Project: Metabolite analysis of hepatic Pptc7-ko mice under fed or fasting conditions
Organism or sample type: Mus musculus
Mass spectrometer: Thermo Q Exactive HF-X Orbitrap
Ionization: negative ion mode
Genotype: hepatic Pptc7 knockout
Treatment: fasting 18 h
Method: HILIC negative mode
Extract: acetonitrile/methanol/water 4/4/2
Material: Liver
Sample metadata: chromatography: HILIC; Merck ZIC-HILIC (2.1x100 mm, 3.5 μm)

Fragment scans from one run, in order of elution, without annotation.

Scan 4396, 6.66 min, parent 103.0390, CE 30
peaks = [
    (103.039,100),
    (101.023,2),
    (85.028,2),
    (57.033,83)
]

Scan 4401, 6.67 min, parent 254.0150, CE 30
peaks = [
    (61.987,100)
]

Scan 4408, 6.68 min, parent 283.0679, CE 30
peaks = [
    (283.068,74),
    (151.025,100)
]

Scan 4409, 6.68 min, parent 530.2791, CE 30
peaks = [
    (530.279,100),
    (421.463,4),
    (364.903,3),
    (300.035,7),
    (226.915,5),
    (122.975,5),
    (57.972,3)
]

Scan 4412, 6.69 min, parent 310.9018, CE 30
peaks = [
    (292.891,55),
    (274.881,100),
    (232.924,2)
]

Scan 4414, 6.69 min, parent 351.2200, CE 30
peaks = [
    (351.217,7),
    (332.845,5),
    (308.851,3),
    (292.891,3),
    (274.881,3),
    (269.249,3),
    (255.233,100),
    (176.928,4),
    (96.959,3)
]

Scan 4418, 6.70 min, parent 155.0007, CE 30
peaks = [
    (136.936,3),
    (59.013,100)
]

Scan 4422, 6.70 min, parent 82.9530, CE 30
peaks = [
    (82.953,100),
    (66.958,4),
    (55.018,1)
]

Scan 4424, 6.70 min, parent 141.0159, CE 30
peaks = [
    (141.020,34),
    (138.015,4),
    (83.085,3),
    (59.013,100)
]

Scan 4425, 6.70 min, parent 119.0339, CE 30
peaks = [
    (108.095,17),
    (79.956,100),
    (64.012,15),
    (59.013,42)
]

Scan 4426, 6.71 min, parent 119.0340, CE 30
peaks = [
    (84.401,10),
    (82.477,8),
    (81.952,11),
    (79.956,100),
    (78.284,8),
    (64.937,7),
    (51.684,7)
]

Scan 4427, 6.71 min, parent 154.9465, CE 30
peaks = [
    (154.946,39),
    (136.936,3),
    (59.013,100)
]

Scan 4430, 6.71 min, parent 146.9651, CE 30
peaks = [
    (146.965,3),
    (61.987,100),
    (57.975,3)
]

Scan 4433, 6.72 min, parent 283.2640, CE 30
peaks = [
    (283.264,100),
    (151.025,6)
]

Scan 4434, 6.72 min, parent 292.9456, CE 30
peaks = [
    (274.881,100),
    (232.924,17)
]

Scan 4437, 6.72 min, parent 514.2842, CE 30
peaks = [
    (514.284,100),
    (513.533,1)
]

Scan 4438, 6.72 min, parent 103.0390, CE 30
peaks = [
    (103.039,100),
    (101.023,2),
    (85.029,2),
    (57.033,85)
]

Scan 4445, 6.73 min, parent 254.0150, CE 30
peaks = [
    (61.987,100)
]

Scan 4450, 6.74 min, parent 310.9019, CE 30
peaks = [
    (292.891,58),
    (274.881,100),
    (232.924,2)
]

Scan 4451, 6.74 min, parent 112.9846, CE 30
peaks = [
    (112.984,6),
    (68.995,100)
]

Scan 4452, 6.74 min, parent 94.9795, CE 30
peaks = [
    (94.980,58),
    (79.956,5),
    (76.969,100)
]

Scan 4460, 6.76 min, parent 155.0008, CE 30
peaks = [
    (136.936,4),
    (59.013,100)
]

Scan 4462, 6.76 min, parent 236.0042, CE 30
peaks = [
    (217.909,3),
    (142.998,7),
    (61.987,100),
    (59.013,9)
]

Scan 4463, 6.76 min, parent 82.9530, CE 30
peaks = [
    (82.953,100),
    (66.958,3)
]

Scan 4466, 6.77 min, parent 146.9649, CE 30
peaks = [
    (61.987,100),
    (57.975,2)
]

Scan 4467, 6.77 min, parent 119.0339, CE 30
peaks = [
    (119.035,22),
    (79.956,100),
    (61.987,18),
    (59.013,35)
]

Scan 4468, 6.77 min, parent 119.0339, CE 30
peaks = [
    (97.078,9),
    (80.964,10),
    (79.956,100),
    (57.974,9)
]

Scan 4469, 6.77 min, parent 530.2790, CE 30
peaks = [
    (530.279,100),
    (505.295,4),
    (310.084,3),
    (301.734,4),
    (223.197,3),
    (181.189,4),
    (122.975,12),
    (94.042,4),
    (93.864,4),
    (85.884,5),
    (82.112,3)
]

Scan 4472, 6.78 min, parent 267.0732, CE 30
peaks = [
    (267.073,84),
    (135.030,100)
]

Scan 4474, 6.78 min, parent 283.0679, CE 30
peaks = [
    (283.068,90),
    (151.025,100)
]

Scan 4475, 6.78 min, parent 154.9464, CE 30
peaks = [
    (154.947,44),
    (136.936,3),
    (59.013,100),
    (58.983,2)
]

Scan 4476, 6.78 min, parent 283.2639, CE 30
peaks = [
    (283.264,100),
    (151.025,5)
]

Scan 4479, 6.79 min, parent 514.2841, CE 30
peaks = [
    (514.284,100),
    (513.532,1)
]

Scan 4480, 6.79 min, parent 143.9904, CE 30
peaks = [
    (104.076,5),
    (100.076,11),
    (74.024,100),
    (61.987,84)
]

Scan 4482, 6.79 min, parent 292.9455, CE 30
peaks = [
    (274.881,100),
    (232.924,17)
]

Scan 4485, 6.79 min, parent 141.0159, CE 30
peaks = [
    (141.020,27),
    (132.915,3),
    (63.063,3),
    (59.013,100),
    (58.984,3)
]

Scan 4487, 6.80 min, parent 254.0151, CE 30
peaks = [
    (61.987,100)
]

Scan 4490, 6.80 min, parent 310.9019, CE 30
peaks = [
    (292.891,57),
    (274.881,100),
    (232.924,3)
]

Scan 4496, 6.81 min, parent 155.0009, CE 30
peaks = [
    (136.936,4),
    (59.013,100)
]

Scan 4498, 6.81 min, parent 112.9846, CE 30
peaks = [
    (112.984,6),
    (68.995,100)
]
